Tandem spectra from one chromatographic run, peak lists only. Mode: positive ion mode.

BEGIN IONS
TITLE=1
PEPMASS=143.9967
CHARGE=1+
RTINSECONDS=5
83.930 4
84.960 100
97.008 6
102.948 4
102.970 17
120.023 19
120.981 8
121.966 2
122.019 27
END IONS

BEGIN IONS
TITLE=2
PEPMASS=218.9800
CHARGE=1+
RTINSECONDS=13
84.960 4
134.999 3
153.009 1
162.994 3
172.978 2
190.989 21
191.990 3
200.973 16
201.974 3
218.984 100
END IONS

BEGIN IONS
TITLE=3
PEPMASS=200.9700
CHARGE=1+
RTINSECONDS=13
84.081 5
84.960 22
134.999 24
141.102 13
153.010 11
162.994 23
172.978 13
190.989 100
191.990 13
200.973 23
END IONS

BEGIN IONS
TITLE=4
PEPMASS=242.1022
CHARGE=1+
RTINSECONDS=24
84.081 12
101.060 16
124.039 22
126.055 9
134.096 9
152.070 14
162.091 15
206.082 13
224.091 100
242.100 74
END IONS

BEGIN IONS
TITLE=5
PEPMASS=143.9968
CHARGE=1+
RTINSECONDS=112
84.960 100
97.007 10
102.970 17
120.024 25
120.981 6
121.966 4
122.019 27
END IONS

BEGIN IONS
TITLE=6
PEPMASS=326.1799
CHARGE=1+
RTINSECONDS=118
55.055 8
101.060 9
105.865 8
106.088 8
176.980 8
184.174 8
207.113 100
208.116 15
225.124 8
326.178 93
END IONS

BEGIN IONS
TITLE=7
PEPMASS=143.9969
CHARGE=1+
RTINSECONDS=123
84.960 100
97.007 7
102.013 2
102.970 19
120.024 31
120.981 6
121.966 4
122.019 25
END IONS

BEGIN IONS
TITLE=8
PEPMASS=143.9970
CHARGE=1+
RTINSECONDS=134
78.997 2
84.960 100
86.096 3
97.008 12
102.013 5
102.970 20
120.024 31
120.981 7
121.966 6
122.019 35
END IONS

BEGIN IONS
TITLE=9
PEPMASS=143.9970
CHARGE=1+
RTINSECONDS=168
60.958 3
78.997 3
84.960 100
97.008 15
102.013 3
102.970 21
120.024 39
120.981 3
121.966 12
122.019 55
END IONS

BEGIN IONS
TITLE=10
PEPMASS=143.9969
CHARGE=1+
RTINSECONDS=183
56.966 2
60.958 2
84.960 100
97.008 15
102.970 15
103.054 3
120.024 43
120.981 3
121.966 13
122.019 53
END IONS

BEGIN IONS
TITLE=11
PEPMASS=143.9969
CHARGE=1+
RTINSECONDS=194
60.958 5
84.960 100
97.007 19
102.013 4
102.970 21
103.054 3
117.070 8
120.023 49
121.966 20
122.019 62
END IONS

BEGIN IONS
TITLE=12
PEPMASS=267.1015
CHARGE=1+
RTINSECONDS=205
95.917 5
107.049 8
145.064 6
207.080 8
221.097 30
225.091 26
249.091 50
249.148 11
267.099 100
END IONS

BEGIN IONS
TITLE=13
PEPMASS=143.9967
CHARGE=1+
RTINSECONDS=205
60.958 3
78.997 3
84.960 100
97.008 12
102.970 16
103.054 4
120.024 43
120.981 4
121.966 18
122.019 64
END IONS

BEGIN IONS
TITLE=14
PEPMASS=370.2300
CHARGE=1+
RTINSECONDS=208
53.051 10
84.080 12
288.763 13
330.914 14
370.229 100
END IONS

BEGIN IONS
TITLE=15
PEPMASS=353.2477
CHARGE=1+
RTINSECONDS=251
81.070 18
93.070 7
95.085 6
105.070 6
147.117 7
157.101 23
159.117 16
211.148 16
335.236 16
353.250 100
END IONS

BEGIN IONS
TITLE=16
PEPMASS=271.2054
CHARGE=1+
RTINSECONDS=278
95.086 73
143.085 22
145.102 100
157.102 65
159.117 24
169.101 24
171.117 60
192.911 22
225.164 19
253.196 28
END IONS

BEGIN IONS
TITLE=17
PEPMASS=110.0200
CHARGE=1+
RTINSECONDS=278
67.055 11
72.938 3
77.999 9
81.070 2
86.007 2
87.004 100
96.009 12
END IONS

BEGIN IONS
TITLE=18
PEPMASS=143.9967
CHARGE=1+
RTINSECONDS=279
60.958 10
62.929 18
79.018 11
84.960 52
97.007 12
102.970 10
103.956 13
120.024 26
121.966 100
122.019 52
END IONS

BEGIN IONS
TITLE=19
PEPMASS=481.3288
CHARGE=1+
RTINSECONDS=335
104.108 11
125.001 5
178.065 5
184.073 44
185.078 6
437.809 5
457.377 6
481.329 100
END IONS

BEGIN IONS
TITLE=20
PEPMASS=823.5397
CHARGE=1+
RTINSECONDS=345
89.939 3
319.822 4
395.225 4
413.236 40
431.248 66
449.257 100
450.261 15
467.270 8
END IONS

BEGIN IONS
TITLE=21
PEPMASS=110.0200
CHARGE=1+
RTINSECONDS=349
67.055 8
72.937 4
77.999 7
81.070 3
86.006 3
87.004 100
90.948 2
96.009 10
END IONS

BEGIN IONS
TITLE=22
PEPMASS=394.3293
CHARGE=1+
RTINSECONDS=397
85.885 3
98.984 5
106.147 3
155.011 14
222.948 3
394.329 100
END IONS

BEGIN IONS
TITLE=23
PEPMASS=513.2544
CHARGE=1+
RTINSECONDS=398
73.009 4
198.974 100
227.107 5
421.208 42
513.256 11
END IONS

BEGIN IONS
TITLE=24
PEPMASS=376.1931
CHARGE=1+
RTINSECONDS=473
283.114 3
331.137 4
333.151 15
335.166 100
336.170 11
353.175 2
END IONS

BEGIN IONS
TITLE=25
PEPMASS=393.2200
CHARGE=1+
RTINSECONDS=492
67.013 5
254.153 6
307.136 11
309.151 25
311.166 11
327.162 12
329.178 100
347.188 45
376.725 5
END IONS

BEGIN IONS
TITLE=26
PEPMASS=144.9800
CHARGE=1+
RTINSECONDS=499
62.929 17
103.955 13
120.965 2
121.966 100
144.982 5
END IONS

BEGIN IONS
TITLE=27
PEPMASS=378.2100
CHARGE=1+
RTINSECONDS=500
52.992 5
62.976 5
70.042 7
136.875 6
155.125 6
335.168 42
337.182 100
355.193 69
356.192 10
END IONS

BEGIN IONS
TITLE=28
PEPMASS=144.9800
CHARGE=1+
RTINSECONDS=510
62.929 17
103.956 14
120.965 2
121.966 100
144.982 4
END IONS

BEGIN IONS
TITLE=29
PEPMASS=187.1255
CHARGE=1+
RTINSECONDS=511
58.061 5
83.086 9
88.022 51
102.927 5
122.965 48
187.123 100
END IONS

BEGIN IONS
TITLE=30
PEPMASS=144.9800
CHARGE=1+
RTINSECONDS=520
62.930 17
103.956 14
120.965 3
121.966 100
144.982 3
END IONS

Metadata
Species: Rattus
MS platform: Q Exactive
Study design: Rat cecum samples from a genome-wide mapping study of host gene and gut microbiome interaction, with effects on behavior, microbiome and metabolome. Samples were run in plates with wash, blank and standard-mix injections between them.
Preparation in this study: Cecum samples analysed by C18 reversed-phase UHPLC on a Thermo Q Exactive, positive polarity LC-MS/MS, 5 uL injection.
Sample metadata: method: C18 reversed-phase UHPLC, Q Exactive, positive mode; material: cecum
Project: SEED - Rat Cecum
